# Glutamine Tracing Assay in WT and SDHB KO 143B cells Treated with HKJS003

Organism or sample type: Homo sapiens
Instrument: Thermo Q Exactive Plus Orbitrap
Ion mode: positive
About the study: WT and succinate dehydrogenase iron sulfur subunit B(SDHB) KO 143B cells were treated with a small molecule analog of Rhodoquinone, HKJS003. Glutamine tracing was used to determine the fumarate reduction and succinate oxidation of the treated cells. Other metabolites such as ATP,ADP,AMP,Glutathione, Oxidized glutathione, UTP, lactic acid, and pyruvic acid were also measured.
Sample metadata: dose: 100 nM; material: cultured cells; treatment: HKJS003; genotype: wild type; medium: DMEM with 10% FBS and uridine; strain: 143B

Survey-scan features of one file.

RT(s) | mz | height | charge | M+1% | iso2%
434 | 198.186 | 3.4e4 | - | - | -
434 | 174.957 | 3.2e4 | - | - | -
434 | 708.513 | 3.2e4 | - | - | -
434 | 104.037 | 2.8e4 | - | - | -
434 | 227.201 | 2.8e4 | - | - | -
436 | 284.197 | 1.4e5 | - | - | -
436 | 251.140 | 1.2e5 | - | - | -
436 | 255.135 | 1.1e5 | - | - | -
436 | 147.022 | 1.1e5 | - | - | -
436 | 82.945 | 1.1e5 | - | - | -
436 | 179.106 | 9.8e4 | - | - | -
436 | 385.129 | 8.5e4 | - | - | -
436 | 242.103 | 8.2e4 | - | - | -
436 | 428.276 | 7.9e4 | - | - | -
436 | 560.471 | 5.6e4 | - | - | -
436 | 204.009 | 5.3e4 | - | - | -
436 | 101.060 | 3.3e4 | - | - | -
436 | 436.343 | 3.0e4 | - | - | -
436 | 283.175 | 2.6e4 | - | - | -
437 | 197.090 | 3.0e5 | - | - | -
437 | 210.017 | 2.9e5 | - | - | -
437 | 213.124 | 8.4e4 | - | - | -
437 | 292.036 | 7.7e4 | - | - | -
437 | 280.043 | 7.1e4 | - | - | -
437 | 225.991 | 6.9e4 | - | - | -
437 | 118.082 | 6.3e4 | - | - | -
437 | 96.922 | 6.1e4 | - | - | -
437 | 75.027 | 5.5e4 | - | - | -
437 | 296.976 | 5.4e4 | - | - | -
437 | 244.129 | 5.1e4 | - | - | -
437 | 151.087 | 4.7e4 | - | - | -
437 | 213.064 | 4.1e4 | - | - | -
437 | 313.176 | 3.8e4 | - | - | -
437 | 132.166 | 3.6e4 | - | - | -
437 | 256.157 | 3.2e4 | - | - | -
439 | 149.027 | 4.5e5 | - | - | -
439 | 80.948 | 2.7e5 | - | - | -
439 | 274.187 | 1.9e5 | - | - | -
439 | 198.089 | 1.7e5 | - | - | -
439 | 267.976 | 4.7e4 | - | - | -
439 | 234.185 | 3.8e4 | - | - | -
439 | 219.072 | 3.7e4 | - | - | -
439 | 182.118 | 3.5e4 | - | - | -
439 | 163.076 | 3.1e4 | - | - | -
439 | 87.045 | 3.0e4 | - | - | -
440 | 226.129 | 7.0e4 | - | - | -
440 | 130.164 | 5.7e4 | - | - | -
440 | 166.098 | 3.5e4 | - | - | -
440 | 380.337 | 2.7e4 | - | - | -
442 | 253.143 | 6.1e4 | - | - | -
442 | 257.154 | 5.5e4 | - | - | -
442 | 247.129 | 5.1e4 | - | - | -
442 | 97.040 | 4.5e4 | - | - | -
442 | 215.984 | 4.1e4 | - | - | -
442 | 215.158 | 3.6e4 | - | - | -
442 | 161.096 | 3.1e4 | - | - | -
442 | 279.101 | 2.7e4 | - | - | -
443 | 148.097 | 2.4e5 | - | - | -
443 | 291.022 | 2.4e5 | - | - | -
443 | 286.130 | 2.4e5 | - | - | -
443 | 344.091 | 1.8e5 | - | - | -
443 | 112.076 | 1.3e5 | - | - | -
443 | 224.113 | 7.7e4 | - | - | -
443 | 212.084 | 7.5e4 | - | - | -
443 | 180.087 | 6.7e4 | - | - | -
443 | 184.030 | 6.1e4 | - | - | -
443 | 121.975 | 5.0e4 | - | - | -
443 | 198.965 | 4.6e4 | - | - | -
443 | 279.119 | 4.4e4 | - | - | -
443 | 115.095 | 4.2e4 | - | - | -
443 | 285.014 | 3.9e4 | - | - | -
444 | 292.116 | 1.2e5 | - | - | -
444 | 203.103 | 1.0e5 | - | - | -
444 | 277.090 | 1.0e5 | - | - | -
444 | 143.045 | 7.6e4 | - | - | -
444 | 222.116 | 6.8e4 | - | - | -
444 | 209.104 | 5.6e4 | - | - | -
444 | 81.070 | 3.8e4 | - | - | -
444 | 200.008 | 3.8e4 | - | - | -
444 | 325.035 | 3.4e4 | - | - | -
444 | 143.004 | 2.8e4 | - | - | -
444 | 138.103 | 2.8e4 | - | - | -
446 | 173.021 | 1.3e5 | - | - | -
446 | 140.011 | 9.7e4 | - | - | -
446 | 138.907 | 2.4e4 | - | - | -
447 | 254.069 | 1.6e5 | - | - | -
447 | 98.985 | 1.3e5 | - | - | -
447 | 300.166 | 9.1e4 | - | - | -
447 | 294.066 | 6.5e4 | - | - | -
447 | 255.195 | 4.5e4 | - | - | -
447 | 272.134 | 4.2e4 | - | - | -
447 | 739.101 | 3.4e4 | - | - | -
449 | 246.181 | 7.5e4 | - | - | -
449 | 216.087 | 4.4e4 | - | - | -
449 | 215.095 | 4.4e4 | - | - | -
449 | 150.128 | 4.3e4 | - | - | -
449 | 255.107 | 4.3e4 | - | - | -
449 | 289.049 | 4.3e4 | - | - | -
449 | 147.076 | 4.2e4 | - | - | -
449 | 200.165 | 3.5e4 | - | - | -
449 | 72.045 | 3.0e4 | - | - | -
449 | 237.185 | 2.8e4 | - | - | -
449 | 343.006 | 2.4e4 | - | - | -
450 | 384.150 | 1.5e5 | - | - | -
450 | 308.091 | 1.2e5 | - | - | -
450 | 214.099 | 1.1e5 | - | - | -
450 | 212.105 | 8.8e4 | - | - | -
450 | 213.094 | 8.7e4 | - | - | -
450 | 222.098 | 8.3e4 | - | - | -
450 | 212.087 | 7.6e4 | - | - | -
450 | 313.108 | 5.8e4 | - | - | -
450 | 200.962 | 3.7e4 | - | - | -
450 | 212.118 | 3.7e4 | - | - | -
450 | 330.130 | 2.7e4 | - | - | -
450 | 259.190 | 2.5e4 | - | - | -
452 | 212.085 | 7.9e4 | - | - | -
452 | 186.076 | 6.7e4 | - | - | -
452 | 163.112 | 3.7e4 | - | - | -
452 | 232.170 | 3.6e4 | - | - | -
452 | 178.159 | 3.0e4 | - | - | -
452 | 183.102 | 2.4e4 | - | - | -
452 | 97.065 | 2.3e4 | - | - | -
453 | 138.055 | 9.5e4 | - | - | -
453 | 156.984 | 8.1e4 | - | - | -
453 | 264.108 | 6.6e4 | - | - | -
453 | 551.062 | 4.0e4 | - | - | -
453 | 741.098 | 3.7e4 | - | - | -
455 | 179.041 | 2.4e5 | - | - | -
455 | 393.051 | 1.9e5 | - | - | -
455 | 204.087 | 1.5e5 | - | - | -
455 | 607.061 | 8.4e4 | - | - | -
455 | 721.055 | 7.8e4 | - | - | -
455 | 389.057 | 7.2e4 | - | - | -
455 | 660.064 | 7.0e4 | - | - | -
455 | 304.087 | 6.5e4 | - | - | -
455 | 554.057 | 6.4e4 | - | - | -
455 | 662.060 | 5.0e4 | - | - | -
455 | 603.066 | 4.5e4 | - | - | -
455 | 550.063 | 4.5e4 | - | - | -
455 | 656.070 | 4.1e4 | - | - | -
455 | 129.055 | 3.9e4 | - | - | -
455 | 241.130 | 3.9e4 | - | - | -
455 | 452.045 | 3.7e4 | - | - | -
455 | 154.980 | 3.6e4 | - | - | -
455 | 231.098 | 3.0e4 | - | - | -
455 | 158.137 | 2.6e4 | - | - | -
456 | 499.057 | 4.5e5 | - | - | -
456 | 709.073 | 4.3e5 | - | - | -
456 | 501.054 | 3.4e5 | - | - | -
456 | 497.060 | 3.3e5 | - | - | -
456 | 336.053 | 3.3e5 | - | - | -
456 | 448.051 | 3.0e5 | - | - | -
456 | 177.044 | 2.5e5 | - | - | -
456 | 719.058 | 2.4e5 | - | - | -
456 | 285.047 | 2.4e5 | - | - | -
456 | 391.054 | 2.1e5 | - | - | -
456 | 342.044 | 1.9e5 | - | - | -
456 | 287.044 | 1.6e5 | - | - | -
456 | 503.051 | 1.5e5 | - | - | -
456 | 283.050 | 1.3e5 | - | - | -
456 | 495.063 | 1.3e5 | - | - | -
456 | 450.048 | 1.3e5 | - | - | -
456 | 707.076 | 1.2e5 | - | - | -
456 | 395.048 | 1.1e5 | - | - | -
456 | 505.049 | 7.5e4 | - | - | -
456 | 552.061 | 6.9e4 | - | - | -
456 | 152.983 | 5.6e4 | - | - | -
456 | 344.041 | 5.4e4 | - | - | -
456 | 289.041 | 5.3e4 | - | - | -
456 | 658.067 | 5.1e4 | - | - | -
456 | 79.229 | 4.5e4 | - | - | -
456 | 130.155 | 4.0e4 | - | - | -
456 | 79.451 | 3.6e4 | - | - | -
456 | 79.007 | 3.6e4 | - | - | -
456 | 160.076 | 3.3e4 | - | - | -
456 | 339.048 | 3.2e4 | - | - | -
456 | 168.069 | 3.0e4 | - | - | -
457 | 442.060 | 1.6e5 | - | - | -
457 | 150.058 | 1.1e5 | - | - | -
457 | 198.011 | 9.6e4 | - | - | -
457 | 605.063 | 8.6e4 | - | - | -
457 | 194.010 | 8.2e4 | - | - | -
457 | 366.140 | 6.4e4 | - | - | -
457 | 287.060 | 6.2e4 | - | - | -
457 | 609.058 | 5.1e4 | - | - | -
457 | 556.054 | 4.3e4 | - | - | -
457 | 210.113 | 3.7e4 | - | - | -
457 | 226.108 | 3.1e4 | - | - | -
457 | 174.113 | 2.8e4 | - | - | -
459 | 274.092 | 2.2e5 | - | - | -
459 | 181.038 | 8.3e4 | - | - | -
459 | 144.066 | 8.2e4 | - | - | -
459 | 105.045 | 7.2e4 | - | - | -
459 | 178.071 | 7.0e4 | - | - | -
459 | 241.119 | 4.6e4 | - | - | -
459 | 241.216 | 3.4e4 | - | - | -
460 | 239.139 | 3.7e5 | 1 | 13 | -
460 | 282.118 | 2.9e5 | 1 | 14 | -
460 | 271.133 | 1.1e5 | - | - | -
460 | 118.069 | 1.0e5 | - | - | -
